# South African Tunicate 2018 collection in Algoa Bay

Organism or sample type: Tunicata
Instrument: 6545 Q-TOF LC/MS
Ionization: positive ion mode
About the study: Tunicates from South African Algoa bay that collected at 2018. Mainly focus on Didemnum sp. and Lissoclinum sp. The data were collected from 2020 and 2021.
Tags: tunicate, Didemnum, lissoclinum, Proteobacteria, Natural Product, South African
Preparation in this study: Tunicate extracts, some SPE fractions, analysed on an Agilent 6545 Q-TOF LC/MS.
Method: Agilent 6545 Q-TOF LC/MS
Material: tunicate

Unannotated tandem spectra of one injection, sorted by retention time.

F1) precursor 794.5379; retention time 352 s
Mass	abundance
794.5383	100
469.2505	7
616.3772	7
716.2899	6
176.1234	6
208.1226	4
151.1474	4
117.0883	3
762.3652	3
271.1598	3

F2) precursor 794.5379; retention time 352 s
Mass	abundance
794.5371	100
219.1764	6
344.3335	6
80.0544	6
89.0606	5
156.0373	5
298.1238	5
694.4455	5
197.0878	5
509.2828	5

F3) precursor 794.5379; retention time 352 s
Mass	abundance
794.5337	100
89.0596	6
390.2968	5
57.0327	5
488.2318	4
257.1316	4
570.3478	4
283.2628	4
615.4851	4
103.0730	4

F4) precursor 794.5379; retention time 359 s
Mass	abundance
794.5381	100
701.4423	3
642.1620	3
365.2227	3
724.0789	2
206.0896	2
133.0840	2
172.0617	2
627.4284	2
716.5508	2

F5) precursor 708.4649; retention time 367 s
Mass	abundance
708.4640	100
575.2823	9
299.1644	8
230.1502	8
329.8952	6
133.0837	6
403.2881	6
703.7563	5
644.5329	5
249.1828	5

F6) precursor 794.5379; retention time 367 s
Mass	abundance
794.5375	100
184.0704	2
345.2369	2
627.4285	2
270.1514	2
172.0641	2
562.7385	2
238.0026	1
509.3966	1
267.1171	1

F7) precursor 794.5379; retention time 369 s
Mass	abundance
794.5376	100
184.0720	4
765.5302	3
668.4327	3
95.0068	3
110.0839	3
138.0854	2
695.4518	2
127.1463	2
632.4799	2

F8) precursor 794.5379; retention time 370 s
Mass	abundance
794.5365	100
526.2946	4
764.5219	4
172.0580	4
163.1073	3
334.2716	3
694.4452	3
215.0447	3
183.0999	3
255.2393	3

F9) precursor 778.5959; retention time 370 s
Mass	abundance
778.5967	100
182.1531	37
370.3094	5
716.4896	5
199.0912	5
253.2251	4
71.0487	4
302.0192	3
405.2576	3
496.3395	3

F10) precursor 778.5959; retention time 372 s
Mass	abundance
778.5970	100
182.1533	34
767.3572	11
171.0580	9
730.4926	8
638.3905	7
183.1559	6
233.1489	6
498.3413	6
496.3374	6

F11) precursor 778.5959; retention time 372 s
Mass	abundance
182.1528	100
183.1561	10
142.0548	5
100.0746	4

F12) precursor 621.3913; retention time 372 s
Mass	abundance
621.3888	100
530.3328	14
71.0848	10
351.1888	8
149.1343	8
334.1659	8
269.1305	7
304.1908	7
125.0590	7
210.1005	7

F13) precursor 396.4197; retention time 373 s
Mass	abundance
396.4188	100
149.0726	15
240.2660	12
71.0866	11
206.1204	8
142.0539	7
382.4000	5
134.0827	5
62.0592	5
182.1960	5

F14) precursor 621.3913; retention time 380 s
Mass	abundance
621.3914	100
467.2907	7
529.3295	4
468.2940	2
530.3322	1
375.2251	1
469.2928	1
57.0697	1
333.1797	1
177.0884	1

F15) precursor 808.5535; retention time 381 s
Mass	abundance
808.5517	100
162.1102	6
450.0729	5
792.5685	4
778.5386	4
719.3656	4
486.4053	3
699.5639	3
662.3997	3
442.3228	2

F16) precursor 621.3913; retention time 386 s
Mass	abundance
621.3912	100
467.2904	5
529.3279	2
468.2941	1
530.3286	1

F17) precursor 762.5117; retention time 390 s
Mass	abundance
762.5112	100
265.1622	14
234.1426	11
744.5507	8
474.2687	8
390.3385	7
726.4632	7
747.3852	7
342.2276	6
95.0838	6

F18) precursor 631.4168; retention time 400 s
Mass	abundance
631.4193	100
195.1008	7
616.4398	7
614.4089	7
358.2567	6
324.2824	6
392.3286	5
287.2761	5
320.2651	5
109.0997	5

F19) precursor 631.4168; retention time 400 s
Mass	abundance
631.4157	100
166.0712	10
126.0317	8
302.2445	7
67.0536	7
74.0591	7
242.2100	6
521.3914	6
155.0622	6
135.0797	6

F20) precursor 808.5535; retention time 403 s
Mass	abundance
808.5538	100
109.1012	2
68.0223	2
647.3726	1
180.0475	1
646.4929	1
526.3043	1
529.3463	1
59.0731	1
380.2835	1

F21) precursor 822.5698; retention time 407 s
Mass	abundance
822.5675	100
89.0577	4
331.2209	4
73.0921	4
302.1166	4
87.0441	4
227.1279	3
98.0937	3
786.3876	3
159.1492	3

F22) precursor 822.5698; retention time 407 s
Mass	abundance
822.5714	100
203.0528	31
540.3129	30
791.5388	24
642.5072	22
141.0465	21
348.2872	20
189.0535	20
86.0586	19
128.0774	19

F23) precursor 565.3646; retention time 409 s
Mass	abundance
565.3642	100
291.2098	1
435.2972	1
144.0760	1
141.0473	1
177.1110	1
69.0685	1
112.0483	1
524.4365	1
247.1427	1

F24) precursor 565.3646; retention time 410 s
Mass	abundance
565.3646	100
435.2992	2
133.0844	1
312.2544	1
304.2283	1
138.0237	1
283.2711	1
549.4678	1
262.1873	1
71.0843	1

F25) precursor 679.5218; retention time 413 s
Mass	abundance
679.5228	100
121.0631	6
89.0580	6
475.3362	5
664.3956	5
253.1007	4
151.0593	4
121.0998	4
616.0261	4
635.3869	4

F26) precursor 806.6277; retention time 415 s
Mass	abundance
806.6280	100
182.1522	44
185.0736	5
198.0477	5
143.0826	5
119.0848	4
367.2197	4
372.3164	4
412.1936	3
183.1558	3

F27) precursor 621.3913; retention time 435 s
Mass	abundance
621.3903	100
89.0597	4
274.2512	3
93.0709	3
467.2891	3
133.0863	3
529.3260	3
425.1132	2
581.3973	2
563.3406	2

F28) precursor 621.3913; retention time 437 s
Mass	abundance
55.0538	100
85.0278	83
114.0663	79
69.0695	77
171.1130	76
81.0701	72
70.0655	65
184.0717	60
131.0831	57
125.0981	54

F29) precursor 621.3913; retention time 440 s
Mass	abundance
621.3906	100
168.1073	4
531.3421	4
135.1145	4
142.0838	3
467.2952	3
177.0877	3
530.3259	3
99.0449	3
526.2797	3

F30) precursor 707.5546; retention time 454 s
Mass	abundance
707.5539	100
421.3053	4
340.2437	3
87.0431	3
372.2716	3
316.1616	2
144.0864	2
427.1099	2
690.5584	2
394.1943	2

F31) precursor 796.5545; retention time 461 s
Mass	abundance
796.5533	100
339.2869	3
764.5228	3
184.0720	3
413.3503	3
585.5125	3
168.0622	3
67.0535	2
441.3181	2
159.0731	2

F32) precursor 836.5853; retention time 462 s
Mass	abundance
836.5845	100
184.0725	6
71.0839	3
111.0791	3
133.0833	3
711.4719	3
637.4244	3
362.3027	3
404.3027	3
247.1269	3

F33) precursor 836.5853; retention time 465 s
Mass	abundance
836.5840	100
292.1203	1
755.5180	1
114.0215	1
821.5500	1
703.5701	1
597.3235	1
639.4719	1
806.5877	1
342.3393	1

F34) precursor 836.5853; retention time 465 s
Mass	abundance
836.5846	100
184.0712	4
819.5756	2
99.0811	2
807.5667	2
183.1169	2
177.0889	2
128.0688	1
203.0560	1
274.1426	1

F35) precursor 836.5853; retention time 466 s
Mass	abundance
836.5848	100
729.4456	1
377.2873	1
485.1050	1
85.0622	1
636.4694	1
184.0722	1
85.0999	1
462.3261	1
127.9747	1

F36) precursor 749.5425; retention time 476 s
Mass	abundance
749.5422	100
81.0687	7
673.3601	7
83.0848	5
186.0797	5
115.1112	5
433.2522	5
193.1542	4
426.2671	4
305.2056	4

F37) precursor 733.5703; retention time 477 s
Mass	abundance
733.5704	100
421.3037	4
701.5381	2
422.3069	2
380.2406	1
389.2778	1
573.5070	1
255.2110	1
184.0742	1
179.1428	1

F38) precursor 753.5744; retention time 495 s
Mass	abundance
753.5745	100
314.2744	4
721.5474	3
450.3346	3
260.2328	3
576.4965	3
738.5463	3
348.2576	2
145.0454	2
523.4677	2

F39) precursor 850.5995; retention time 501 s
Mass	abundance
850.5997	100
367.3170	2
202.0428	2
415.2053	2
347.1678	2
263.1636	2
344.1776	1
147.1136	1
261.0865	1
807.5826	1

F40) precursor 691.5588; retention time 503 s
Mass	abundance
691.5591	100
639.4111	4
313.2732	4
421.3010	4
119.0858	3
311.2549	3
109.0640	3
128.0597	2
135.0798	2
285.2401	2

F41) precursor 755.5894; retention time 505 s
Mass	abundance
755.5906	100
449.3333	4
149.0954	4
184.0701	3
98.0600	2
69.0430	2
185.0976	2
527.3705	2
81.0694	2
145.1009	2

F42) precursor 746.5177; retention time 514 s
Mass	abundance
746.5168	100
567.4819	2
586.4984	2
214.1301	1
112.0130	1
89.0601	1
467.3338	1
473.3678	1
119.0852	1
202.1282	1

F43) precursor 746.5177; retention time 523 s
Mass	abundance
746.5184	100
97.0998	4
711.4802	4
313.2714	3
211.0950	3
228.1812	2
339.2900	2
85.1002	2
272.2512	2
297.2413	2

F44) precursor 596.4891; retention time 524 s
Mass	abundance
350.2328	100
564.4615	51
351.2350	27
565.4653	27
546.4499	25
547.4526	13
566.4683	10
382.2604	8
288.2899	6
71.0862	6

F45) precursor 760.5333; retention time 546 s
Mass	abundance
760.5334	100
184.0755	1

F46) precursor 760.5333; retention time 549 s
Mass	abundance
760.5331	100
327.2307	1
455.2722	1
302.1461	1
512.4749	1
231.1370	1
314.2780	1
348.2829	1
89.0579	1
506.2709	1

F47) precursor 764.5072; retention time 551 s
Mass	abundance
764.5091	100
293.2808	3
127.0851	3
222.1456	3
359.2551	3
278.0742	2
357.1068	2
129.0551	2
584.5112	2
352.2394	2

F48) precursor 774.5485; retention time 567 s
Mass	abundance
774.5483	100
220.9103	2
233.1705	2
289.1432	1
140.0644	1
203.0479	1
739.5151	1
367.1842	1
109.0630	1
760.5203	1

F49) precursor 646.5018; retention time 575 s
Mass	abundance
646.5014	100

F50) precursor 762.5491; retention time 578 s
Mass	abundance
762.5489	100

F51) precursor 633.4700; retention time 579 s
Mass	abundance
633.4688	100
145.0982	1
69.0687	1
339.2891	1
476.3960	1
616.5261	1
79.0533	1
303.1930	1
378.2247	1
85.0629	1

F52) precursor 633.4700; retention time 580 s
Mass	abundance
633.4694	100
616.5272	2
617.4796	1
313.2704	1
183.0808	1
209.1345	1
79.0541	1
133.0839	1
259.2070	1
305.1877	1

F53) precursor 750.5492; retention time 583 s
Mass	abundance
750.5488	100
339.2834	1
572.4985	1
163.1455	1
734.5566	1
664.5013	1
453.1762	1
608.4822	1
354.3001	1
183.0650	1

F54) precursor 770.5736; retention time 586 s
Mass	abundance
770.5734	100
173.1332	3
386.2020	3
645.4921	3
754.4807	2
139.0095	2
205.1575	2
471.3485	2
615.4116	2
445.2489	2

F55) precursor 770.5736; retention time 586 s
Mass	abundance
770.5742	100
397.1862	5
223.1489	4
445.2558	3
735.5021	3
739.4727	3
586.4165	3
377.1660	3
735.4731	3
221.1405	3

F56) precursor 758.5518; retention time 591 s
Mass	abundance
758.5536	100
494.2316	6
658.4673	4
259.1487	4
173.1317	4
547.3896	4
741.5389	4
483.4238	4
476.2974	3
532.2900	3

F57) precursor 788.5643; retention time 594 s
Mass	abundance
788.5623	100
131.0871	3
271.1318	2
257.1875	2
343.2191	1
679.4532	1
366.3332	1
492.3334	1
534.2500	1
628.5245	1

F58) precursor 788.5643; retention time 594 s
Mass	abundance
788.5617	100
113.0211	65
362.3004	63
84.0178	38
185.0398	36
69.0315	32
451.2794	30
96.0157	27
71.0840	24
112.0105	23

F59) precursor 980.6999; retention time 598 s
Mass	abundance
980.6987	100
713.4446	25
243.1164	12
714.4502	12
394.2923	12
139.0617	11
150.0468	10
165.0859	10
73.0455	7
658.4432	7

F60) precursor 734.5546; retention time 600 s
Mass	abundance
734.5535	100
574.5156	14
257.2251	8
396.3426	7
575.5224	4
556.5070	3
173.1301	3
572.1108	3
275.2349	3
463.3205	3

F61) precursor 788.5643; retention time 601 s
Mass	abundance
788.5633	100
362.3022	99
113.0195	55
185.0418	52
84.0172	40
492.2921	37
363.3048	33
202.0431	19
112.0133	19
95.0094	18

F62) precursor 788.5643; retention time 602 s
Mass	abundance
788.5640	100
373.3098	2
399.3640	2
644.4473	2
309.1355	2
709.5070	1
702.5176	1
606.4756	1
488.3561	1
754.9158	1

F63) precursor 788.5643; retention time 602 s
Mass	abundance
788.5634	100
362.3005	5
479.2906	3
287.2693	3
497.2459	3
376.3140	3
414.3321	3
119.0843	2
172.1140	2
670.5742	2

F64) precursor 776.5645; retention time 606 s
Mass	abundance
776.5641	100
494.3077	1

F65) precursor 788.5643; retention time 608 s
Mass	abundance
788.5649	100
608.4847	2
770.5325	1
376.3168	1
757.5742	1
229.1927	1
543.4995	1

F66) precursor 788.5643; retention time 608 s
Mass	abundance
788.5640	100
113.0210	4
71.0872	2
479.2776	2
376.3171	2
185.0402	2
609.5024	1
299.1041	1
202.0402	1
156.0367	1

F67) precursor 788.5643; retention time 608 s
Mass	abundance
185.0414	100
788.5607	87
376.3179	58
377.3219	51
113.0201	43
609.4070	22
95.0096	21
608.4092	21
96.0176	15
68.9928	14

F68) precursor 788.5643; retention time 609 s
Mass	abundance
788.5688	100
376.3182	79
185.0404	51
478.2760	39
377.3202	34
84.0170	28
112.0114	26
113.0208	21
95.0721	20
447.3574	19

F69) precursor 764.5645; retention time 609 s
Mass	abundance
764.5635	100
586.5122	3
159.1167	2
749.5610	2
748.5688	2
257.1897	1
259.2065	1
367.2029	1
590.4726	1
693.4926	1

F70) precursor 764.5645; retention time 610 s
Mass	abundance
764.5632	100
60.0434	4
703.4773	3
324.2915	3
464.2940	3
93.0669	3
112.0482	3
259.2008	2
254.2477	2
563.4878	2

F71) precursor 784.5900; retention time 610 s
Mass	abundance
784.5889	100
183.0970	6
599.5173	5
758.9543	4
518.3685	3
701.4927	3
319.2459	1
517.3635	1
83.0863	1
440.3279	1

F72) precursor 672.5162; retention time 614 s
Mass	abundance
361.2496	100
656.5237	87
187.0701	74
138.0503	59
179.0444	54
421.3379	52
349.1974	44
381.2516	43
224.1237	39
152.0649	39

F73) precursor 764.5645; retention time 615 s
Mass	abundance
764.5617	100
602.5606	4
397.1999	2
482.3084	2
676.5138	1
342.2984	1
454.3105	1
747.5216	1
546.5212	1
585.3461	1

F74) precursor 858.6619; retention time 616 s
Mass	abundance
858.6642	100
563.3739	15
428.1862	14
682.5745	2
802.5750	2
784.5972	1

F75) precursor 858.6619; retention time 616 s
Mass	abundance
858.6638	100
563.3771	49
823.5219	8
683.5647	7
564.3766	6
94.0631	6
368.1046	6
717.4356	5
96.9222	4
563.3234	3

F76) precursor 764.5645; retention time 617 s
Mass	abundance
764.5646	100
602.5616	7
274.2549	3
174.1352	2
747.5817	2
272.2348	2
315.2683	1
424.3762	1
734.5206	1
546.4450	1

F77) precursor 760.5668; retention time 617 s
Mass	abundance
760.5680	100
600.5543	29
582.5428	11
601.5580	8
424.3743	5
272.2316	3
205.1572	3
255.2078	3
159.1146	2
272.2552	2

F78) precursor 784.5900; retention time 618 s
Mass	abundance
784.5903	100
742.6586	2
750.5388	1
295.2939	1

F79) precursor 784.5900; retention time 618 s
Mass	abundance
784.5889	100
163.0951	3
398.3353	3
187.0359	2
264.2669	2
474.3048	1
604.5206	1
638.4769	1
312.2517	1
402.2603	1

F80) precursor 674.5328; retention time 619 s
Mass	abundance
674.5306	100
656.5209	8
624.4904	8
643.5168	8
462.3878	7
125.0427	6
657.5244	6
420.3412	6
152.0677	5
179.1446	3

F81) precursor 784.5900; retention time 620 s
Mass	abundance
784.5900	100
314.2723	6
137.1343	4
480.5077	4
487.2759	2
626.5706	1
608.5526	1
668.0239	1

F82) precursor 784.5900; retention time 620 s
Mass	abundance
784.5905	100
622.2429	4
741.5729	3
67.0528	3
747.5179	2
692.5226	2
507.3597	2
543.4692	2
265.1032	2
475.3043	1

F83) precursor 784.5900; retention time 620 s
Mass	abundance
784.5864	100
110.1062	11
479.3805	8
503.3430	7
502.3319	6
645.4519	6
586.3423	4
151.9972	3
780.5320	3
604.5468	3

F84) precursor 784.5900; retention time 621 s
Mass	abundance
784.5891	100
681.4019	6
174.9386	5
548.4307	3
626.5750	3
368.2702	1

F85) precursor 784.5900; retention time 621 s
Mass	abundance
784.5891	100
95.0853	12
341.1655	9
57.0687	8
81.0329	8
458.2484	5
495.2760	4
390.2274	3
362.1891	3
502.2912	3

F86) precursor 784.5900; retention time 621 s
Mass	abundance
784.5886	100
203.0508	39
325.1782	37
307.1525	32
67.0532	28
133.0996	16
502.3381	14
571.3640	10
83.0510	9
590.4644	9

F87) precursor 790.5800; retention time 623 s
Mass	abundance
790.5804	100
790.4863	1

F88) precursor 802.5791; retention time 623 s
Mass	abundance
802.5790	100
113.0212	1
302.0853	1
376.3163	1

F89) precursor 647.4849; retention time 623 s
Mass	abundance
647.4858	100
349.1920	4
319.3203	4
613.5275	3
407.2911	3

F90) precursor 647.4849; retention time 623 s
Mass	abundance
647.4826	100
349.1958	23
615.5090	9
210.0880	6
350.2041	5
57.0707	4
110.1031	4
285.8627	2

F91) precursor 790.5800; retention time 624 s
Mass	abundance
790.5793	100
492.3557	1

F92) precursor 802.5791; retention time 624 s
Mass	abundance
802.5783	100
376.3191	1
185.0383	1
492.2954	1
622.5364	1
788.2165	1

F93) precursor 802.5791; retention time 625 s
Mass	abundance
802.5803	100
79.0535	2
622.5035	1
376.3159	1
202.0421	1
502.3476	1
765.5253	1
800.9711	1
492.2891	1

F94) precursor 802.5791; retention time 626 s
Mass	abundance
376.3184	100
802.5771	85
185.0420	44
492.2903	21
95.0110	18
316.1358	18
84.0176	17
157.0459	17
377.3208	17
68.0469	12

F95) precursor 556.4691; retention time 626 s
Mass	abundance
556.4694	100
243.2045	5
322.2654	4
373.2914	4
274.2510	3
299.3131	2
287.1600	1

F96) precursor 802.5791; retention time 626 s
Mass	abundance
802.5792	100
640.5238	1
622.4843	1
565.0494	1
737.5740	1
644.5790	1
328.3199	1

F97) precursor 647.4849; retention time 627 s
Mass	abundance
647.4860	100
514.3815	2
393.3010	2
553.4782	1
605.5046	1

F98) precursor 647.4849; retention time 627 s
Mass	abundance
647.4849	100
56.0493	3
169.0999	3
339.1927	2
349.1973	2
147.1133	2
601.4926	2
613.5007	2
615.5074	1
233.1111	1

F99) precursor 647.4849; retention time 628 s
Mass	abundance
71.0853	100
151.1766	16
221.1506	11

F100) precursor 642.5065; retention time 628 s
Mass	abundance
642.5065	100
297.2386	3
606.4885	1
371.3665	1
299.2061	1
626.4528	1
187.1148	1
627.5190	1
